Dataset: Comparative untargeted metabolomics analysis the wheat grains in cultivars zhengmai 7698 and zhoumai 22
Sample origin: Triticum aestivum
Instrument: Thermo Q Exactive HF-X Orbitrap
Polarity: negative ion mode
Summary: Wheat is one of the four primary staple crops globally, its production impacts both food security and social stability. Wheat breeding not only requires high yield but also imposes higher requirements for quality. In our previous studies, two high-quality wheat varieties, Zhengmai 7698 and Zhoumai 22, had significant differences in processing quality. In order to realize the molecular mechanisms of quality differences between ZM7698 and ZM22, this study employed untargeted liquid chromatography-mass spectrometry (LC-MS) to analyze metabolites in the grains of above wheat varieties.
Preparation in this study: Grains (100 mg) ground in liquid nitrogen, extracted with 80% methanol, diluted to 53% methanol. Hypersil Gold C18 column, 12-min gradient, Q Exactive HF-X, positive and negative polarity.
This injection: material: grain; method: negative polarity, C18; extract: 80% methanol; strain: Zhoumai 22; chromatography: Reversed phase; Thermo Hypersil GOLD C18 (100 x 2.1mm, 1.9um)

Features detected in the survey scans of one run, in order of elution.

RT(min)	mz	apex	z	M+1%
9.14	594.3029	2.1e6	-	-
9.15	466.2938	8.4e6	1	23
9.15	501.2238	2.9e6	1	27
9.15	363.2154	2.2e6	-	-
9.16	339.2151	6.5e6	1	22
9.17	364.2858	1.5e6	-	-
9.17	1176.2159	1.5e6	-	-
9.17	614.3314	1.3e6	-	-
9.18	663.2767	4.5e6	1	36
9.18	731.2634	1.6e6	1	30
9.18	790.5600	1.4e6	1	58
9.19	121.0283	7.3e6	-	-
9.19	469.2572	3.8e6	1	22
9.20	459.2962	4.0e6	1	22
9.20	537.3279	2.9e6	1	38
9.20	563.6393	1.3e6	-	-
9.21	505.2576	6.6e6	1	29
9.21	564.5804	3.9e6	1	32
9.21	564.0928	3.1e6	1	31
9.21	224.0688	2.8e6	-	-
9.21	1114.6209	2.8e6	1	76
9.21	531.3170	2.4e6	1	38
9.21	504.5255	2.1e6	1	32
9.21	141.0857	1.5e6	-	-
9.22	1287.6237	8.0e6	1	66
9.22	572.2966	3.3e6	-	-
9.22	157.0109	2.5e6	-	-
9.22	1413.8785	2.4e6	1	77
9.22	608.3578	2.4e6	1	26
9.22	630.3084	2.4e6	-	-
9.22	120.4073	2.3e6	-	-
9.22	504.1052	2.3e6	-	-
9.22	221.6681	2.2e6	-	-
9.22	141.0822	1.9e6	-	-
9.22	225.0073	1.6e6	-	-
9.22	1023.6421	1.5e6	-	-
9.22	373.0452	1.4e6	-	-
9.22	120.5188	1.3e6	-	-
9.23	1355.6109	5.6e6	1	60
9.23	1233.8389	3.1e6	1	76
9.23	694.2885	1.4e6	-	-
9.23	581.3211	1.3e6	-	-
9.24	239.0594	4.8e6	-	-
9.24	622.2899	2.6e6	1	30
9.24	418.2577	1.7e6	-	-
9.24	224.0271	1.7e6	-	-
9.24	690.2770	1.6e6	-	-
9.25	350.2699	8.7e6	1	25
9.25	165.0400	4.0e6	-	-
9.25	1423.6001	2.5e6	1	84
9.25	149.0085	2.3e6	-	-
9.25	275.2017	1.7e6	1	27
9.25	762.2759	1.4e6	-	-
9.25	1491.5850	1.4e6	1	62
9.25	395.2203	1.3e6	-	-
9.25	343.1890	1.3e6	-	-
9.26	725.3969	8.8e6	1	40
9.26	679.3912	6.8e6	1	39
9.26	972.2554	5.5e6	1	43
9.26	363.2540	2.0e6	-	-
9.26	311.2955	1.9e6	-	-
9.26	313.0785	1.3e6	-	-
9.27	904.2683	7.5e6	1	31
9.27	816.6210	5.0e6	1	46
9.27	654.6045	1.9e6	1	45
9.27	342.2647	1.4e6	-	-
9.27	793.3852	1.3e6	-	-
9.28	1108.2299	3.0e6	1	36
9.28	714.5497	2.6e6	-	-
9.28	471.2751	1.4e6	-	-
9.29	1026.6054	7.5e6	1	58
9.29	1040.2428	3.9e6	1	33
9.29	453.2013	2.9e6	1	33
9.29	1094.5925	2.5e6	1	52
9.29	1162.5788	2.0e6	1	52
9.29	951.5273	1.8e6	1	54
9.29	473.3273	1.4e6	-	-
9.30	395.2912	2.0e6	-	-
9.30	507.4827	1.8e6	1	30
9.30	469.3323	1.7e6	-	-
9.30	455.3167	1.5e6	-	-
9.31	711.2357	9.0e6	1	27
9.31	779.2232	5.6e6	1	29
9.31	847.2101	3.3e6	1	32
9.31	606.5109	1.9e6	-	-
9.31	1288.8325	1.5e6	1	71
9.31	715.5527	1.3e6	-	-
9.32	391.3216	1.6e6	-	-
9.32	1030.5233	1.5e6	-	-
9.33	971.6111	2.2e6	1	54
9.33	339.2000	1.9e6	-	-
9.33	915.1980	1.8e6	1	43
9.33	327.2904	1.4e6	-	-
9.33	656.2411	5.3e6	1	26
9.33	389.2466	3.2e6	1	25
9.34	588.2535	6.9e6	1	25
9.34	478.2940	6.3e6	1	28
9.34	724.2285	3.1e6	1	30
9.34	792.2161	1.9e6	1	34
9.34	860.2031	1.3e6	-	-
9.36	390.3013	2.4e6	1	29
9.36	880.2685	2.2e6	1	37
9.36	269.0457	2.2e6	-	-
9.36	727.1681	1.6e6	-	-
9.37	822.5465	8.4e6	-	-
9.37	571.2891	7.3e6	-	-
9.37	676.3060	6.3e6	1	28
9.37	782.4964	5.6e6	1	48
9.37	591.1932	4.3e6	1	24
9.37	491.3225	4.1e6	1	28
9.37	744.2937	3.8e6	1	28
9.37	152.9948	3.1e6	-	-
9.37	569.2116	3.1e6	1	29
9.37	812.2810	3.0e6	1	33
9.37	659.1809	2.3e6	1	31
9.37	770.4996	1.7e6	-	-
9.37	465.3403	1.7e6	-	-
9.37	948.2558	1.6e6	-	-
9.37	1016.2435	1.5e6	-	-
9.38	493.3718	1.3e6	1	39
9.39	115.9195	7.0e6	-	-
9.39	239.2014	4.1e6	1	21
9.39	471.3116	3.2e6	1	31
9.39	112.9704	2.0e6	-	-
9.39	307.1892	1.3e6	-	-
9.40	297.2435	9.5e6	1	23
9.40	310.9310	6.7e6	-	-
9.40	496.2683	5.8e6	1	26
9.40	466.2939	4.5e6	1	25
9.40	130.9431	3.7e6	-	-
9.40	365.2308	2.9e6	-	-
9.40	491.3742	2.5e6	-	-
9.40	823.5502	2.4e6	-	-
9.40	677.5002	1.9e6	1	36
9.40	132.9224	1.7e6	-	-
9.40	518.2500	1.7e6	-	-
9.40	457.3327	1.3e6	-	-
9.41	563.3438	4.1e6	-	-
9.41	369.2048	2.6e6	1	27
9.41	465.3099	2.1e6	1	33
9.41	383.2919	1.5e6	-	-
9.43	718.8558	2.5e6	-	-
9.43	510.8814	1.9e6	-	-
9.43	657.8889	1.6e6	-	-
9.43	850.4832	1.4e6	1	58
9.43	473.3274	1.4e6	-	-
9.43	312.2545	1.3e6	-	-
9.44	447.3752	2.4e6	-	-
9.44	299.2591	1.7e6	-	-
9.46	238.9314	1.8e6	-	-
9.46	473.2915	1.7e6	1	42
9.48	439.2491	5.2e6	1	31
9.48	407.2022	3.4e6	1	22
9.48	475.1905	2.5e6	1	20
9.48	441.3012	1.4e6	-	-
9.49	225.2221	9.3e6	1	18
9.49	631.4948	3.3e6	1	37
9.49	389.2464	2.6e6	-	-
9.49	611.1377	1.9e6	1	23
9.49	543.1778	1.8e6	-	-
9.49	917.3617	1.5e6	1	57
9.50	617.1548	8.2e6	1	24
9.50	685.1424	7.1e6	1	24
9.50	295.1890	6.5e6	1	18
9.50	407.1753	5.6e6	1	25
9.50	577.4241	5.0e6	1	40
9.50	753.1301	4.5e6	1	27
9.50	239.0711	3.7e6	1	21
9.50	645.4121	3.2e6	1	40
9.50	821.1180	3.1e6	1	32
9.50	713.3996	2.9e6	1	39
9.50	781.3870	2.7e6	1	41
9.50	619.4222	2.6e6	1	38
9.50	475.1625	2.3e6	1	22
9.50	323.2227	2.2e6	-	-
9.50	849.3744	2.1e6	1	42
9.50	543.1504	1.7e6	1	32
9.50	363.1766	1.7e6	-	-
9.50	527.4082	1.6e6	1	38
9.50	1217.8282	1.5e6	1	72
9.51	551.2606	7.3e6	1	28
9.51	449.3250	4.6e6	1	28
9.51	619.2481	2.4e6	1	28
9.51	499.1515	2.3e6	1	21
9.51	410.2735	2.1e6	1	22
9.51	431.1638	1.8e6	-	-
9.51	889.1053	1.7e6	1	35
9.51	447.2519	1.7e6	-	-
9.51	340.2852	1.6e6	-	-
9.52	327.2906	2.4e6	-	-
9.52	567.1391	1.5e6	-	-
9.52	635.1271	1.5e6	-	-
9.52	687.2355	1.5e6	1	31
9.55	623.2722	2.7e6	1	27
9.56	546.2815	5.6e6	1	31
9.56	459.3117	2.9e6	1	28
9.56	366.1248	2.1e6	1	24
9.56	614.2695	1.7e6	1	40
9.56	682.2567	1.3e6	-	-
9.57	337.2056	6.2e6	1	22
